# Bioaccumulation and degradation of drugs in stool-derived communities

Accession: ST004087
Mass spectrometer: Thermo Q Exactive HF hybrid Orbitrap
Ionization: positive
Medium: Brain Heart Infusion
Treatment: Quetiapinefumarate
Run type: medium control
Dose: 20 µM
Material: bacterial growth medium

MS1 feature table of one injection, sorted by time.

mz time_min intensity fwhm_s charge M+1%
104.1073 1.48 3.4e6 3 - -
312.1344 1.48 2.1e6 10 1 15
225.1599 1.48 1.1e6 13 1 16
400.1693 1.48 9.0e5 8 1 23
395.1598 1.48 7.4e5 5 - -
158.1540 1.48 6.0e5 45 - -
454.2304 1.48 3.5e5 5 - -
206.0459 1.49 1.7e6 8 - -
307.1501 1.49 7.0e5 12 - -
572.3083 1.49 7.0e5 7 - -
222.0199 1.49 6.6e5 8 - -
127.0392 1.50 1.1e6 9 - -
218.0848 1.50 8.4e5 9 - -
178.0976 1.52 1.4e6 9 - -
84.0812 1.52 1.8e6 21 1 7
118.1229 1.52 1.6e6 7 - -
287.1635 1.52 6.6e5 5 - -
198.0875 1.52 6.4e5 7 - -
154.0500 1.52 4.4e5 6 - -
104.1073 1.53 4.4e6 5 1 6
105.0702 1.53 3.0e6 1 - -
247.0914 1.53 1.4e6 9 - -
181.0609 1.53 1.2e6 7 - -
426.1906 1.53 1.1e6 6 - -
142.1228 1.53 1.0e6 11 1 12
202.1802 1.53 4.5e5 19 - -
191.0486 1.54 3.1e6 6 1 8
229.1226 1.54 8.2e5 6 - -
558.2928 1.54 4.1e5 8 1 40
428.1523 1.54 3.8e5 6 - -
267.0776 1.54 9.3e5 10 - -
130.0864 1.55 3.7e6 10 1 7
154.0864 1.55 2.7e6 9 - -
267.1454 1.55 2.7e6 9 1 16
290.1534 1.55 1.6e6 8 1 18
145.0761 1.55 1.5e6 6 - -
433.1754 1.55 3.9e5 7 - -
332.2003 1.56 1.0e6 5 1 22
150.0915 1.56 7.7e5 16 - -
323.1239 1.56 4.0e5 7 - -
61.2732 1.56 3.7e5 8 - -
94.0655 1.56 3.6e6 2 - -
154.0975 1.56 1.9e6 6 1 10
230.0482 1.56 1.3e6 6 - -
366.1849 1.56 8.1e5 4 1 24
134.0965 1.56 5.1e5 6 - -
60.0449 1.57 3.1e6 2 - -
181.0972 1.57 1.4e6 9 - -
305.1529 1.57 5.1e5 4 - -
71.0861 1.57 4.9e5 7 - -
256.1182 1.57 3.5e5 11 - -
121.0762 1.58 2.1e6 5 1 8
98.0968 1.58 1.4e6 7 - -
225.1234 1.58 1.0e6 7 - -
130.1228 1.58 9.5e5 7 - -
138.0914 1.58 8.9e5 8 - -
185.0922 1.58 5.8e5 11 - -
273.1235 1.58 5.0e5 6 - -
224.9958 1.58 4.8e5 9 - -
125.0711 1.59 3.8e6 13 - -
319.1184 1.59 3.6e6 4 1 10
237.1598 1.59 1.9e6 5 1 17
101.1077 1.59 1.3e6 6 - -
271.1659 1.59 8.6e5 14 - -
259.1442 1.59 8.1e5 12 - -
239.1755 1.59 7.2e5 14 - -
373.2449 1.59 6.7e5 5 - -
288.1917 1.59 6.3e5 5 - -
310.1762 1.59 4.4e5 6 - -
345.2134 1.59 4.2e5 8 - -
537.5358 1.59 4.0e5 24 - -
199.1442 1.59 3.9e5 5 - -
235.1078 1.59 3.4e5 8 - -
380.1500 1.59 1.6e6 3 1 18
361.1733 1.59 6.2e5 3 - -
230.1401 1.59 6.1e5 20 - -
248.1128 1.59 5.6e5 10 - -
215.9955 1.59 5.3e5 4 - -
192.1496 1.59 3.8e5 5 - -
202.1438 1.59 3.6e5 8 - -
144.1020 1.60 9.7e5 9 - -
623.3404 1.60 9.1e5 6 1 29
482.1748 1.60 6.2e5 4 - -
138.1026 1.60 3.8e5 3 - -
148.0969 1.60 4.0e6 4 1 6
141.1023 1.60 2.4e6 6 1 10
211.1077 1.60 1.9e6 4 - -
195.1493 1.60 1.6e6 8 1 14
228.1343 1.60 7.7e5 7 - -
181.9883 1.60 6.3e5 12 - -
250.1287 1.60 5.0e5 5 - -
140.0819 1.61 2.3e6 6 1 9
463.2414 1.61 2.1e6 4 1 24
194.1541 1.61 1.8e6 82 - -
570.3137 1.61 1.4e6 4 1 42
209.1285 1.61 1.1e6 8 - -
360.2131 1.61 9.0e5 6 - -
257.1284 1.61 8.8e5 6 - -
417.0956 1.61 8.7e5 5 - -
232.1446 1.61 8.2e5 8 - -
439.2554 1.61 7.1e5 7 - -
364.2231 1.61 5.9e5 6 - -
204.0868 1.61 5.5e5 9 - -
265.1175 1.61 5.2e5 9 - -
592.2954 1.61 4.8e5 4 - -
236.1646 1.61 4.4e5 6 - -
350.1693 1.61 4.0e5 16 - -
379.1067 1.61 4.0e5 6 - -
136.5075 1.61 3.9e5 4 - -
383.1674 1.61 3.7e5 5 - -
244.1311 1.61 3.6e5 6 - -
338.0798 1.62 1.3e6 7 - -
343.0588 1.62 7.9e5 7 - -
374.1746 1.62 7.3e5 6 - -
60.7828 1.62 6.0e5 6 - -
316.1497 1.62 5.0e5 8 - -
384.0855 1.62 4.8e5 6 - -
135.6176 1.62 3.8e5 3 - -
60.0449 1.63 3.2e6 3 - -
315.1453 1.63 1.3e6 7 - -
507.2431 1.63 1.1e6 5 1 31
155.1179 1.63 8.3e5 8 - -
539.1800 1.63 7.0e5 4 1 29
287.0697 1.63 5.2e5 6 - -
60.7838 1.63 4.1e5 6 - -
98.0716 1.63 3.9e5 16 - -
284.1606 1.63 8.3e5 7 - -
315.1704 1.63 3.5e5 7 - -
188.1645 1.64 5.2e5 10 - -
293.1469 1.64 3.5e5 3 - -
227.1501 1.65 1.4e6 6 - -
212.1282 1.65 1.2e6 10 - -
113.1076 1.65 9.6e5 7 - -
158.0925 1.65 7.3e5 4 - -
235.9867 1.65 6.8e5 5 - -
376.1867 1.65 6.3e5 7 - -
245.1395 1.65 6.1e5 6 - -
331.2242 1.65 4.2e5 5 - -
243.1192 1.65 3.9e5 6 - -
341.1569 1.65 3.5e5 4 - -
538.3238 1.65 3.4e5 5 - -
222.1126 1.65 4.7e6 7 1 12
354.1345 1.65 3.8e6 3 1 15
195.1129 1.65 2.2e6 4 1 15
165.1023 1.65 1.5e6 9 - -
428.2144 1.65 1.2e6 3 1 18
119.0354 1.65 1.1e6 5 - -
277.0133 1.65 1.0e6 5 - -
340.1694 1.65 7.7e5 3 - -
116.1072 1.65 6.2e5 8 - -
541.1233 1.65 6.0e5 3 - -
103.0545 1.65 5.9e5 4 - -
457.2658 1.65 5.5e5 13 - -
302.1710 1.65 5.5e5 11 - -
99.0556 1.65 5.0e5 5 - -
352.1729 1.65 5.0e5 4 - -
117.0661 1.65 4.4e5 5 - -
166.0725 1.65 3.6e5 4 - -
379.1532 1.65 3.6e5 2 - -
136.0919 1.66 1.7e6 6 - -
115.0868 1.66 7.1e5 5 - -
285.1437 1.66 6.0e5 6 - -
286.0120 1.66 3.7e5 4 - -
195.1229 1.66 3.6e5 41 - -
379.1727 1.67 2.8e6 2 1 16
90.0554 1.67 2.3e6 18 - -
258.1351 1.67 1.8e6 2 - -
241.0618 1.67 1.0e6 3 - -
136.0312 1.67 1.0e6 4 - -
281.0333 1.67 7.5e5 4 - -
275.1603 1.67 6.2e5 9 - -
257.0359 1.67 3.8e5 2 - -
299.1238 1.67 3.7e5 2 - -
279.1170 1.67 3.7e5 4 - -
111.0556 1.67 3.4e6 12 1 8
97.0764 1.67 3.3e6 6 - -
169.0608 1.67 2.4e6 4 1 10
229.1183 1.67 2.2e6 8 - -
217.1184 1.67 1.3e6 10 - -
171.1128 1.67 9.4e5 6 - -
175.0017 1.67 8.9e5 3 - -
264.1377 1.67 8.0e5 4 - -
267.1704 1.67 7.9e5 6 - -
216.1020 1.67 6.4e5 3 - -
340.0227 1.67 6.4e5 4 - -
484.0759 1.67 4.5e5 2 - -
377.1003 1.67 4.3e5 2 - -
536.3082 1.67 4.3e5 9 - -
211.0901 1.67 3.6e5 5 - -
273.0844 1.68 4.3e6 3 1 12
159.0278 1.68 4.3e6 3 - -
155.0816 1.68 2.8e6 5 1 10
113.0348 1.68 2.1e6 4 - -
345.0017 1.68 1.5e6 4 - -
295.0664 1.68 1.2e6 3 - -
179.1179 1.68 1.0e6 6 - -
189.1135 1.68 7.3e5 5 - -
253.1548 1.68 6.0e5 4 - -
415.1976 1.68 5.3e5 4 - -
119.0163 1.68 4.9e5 3 - -
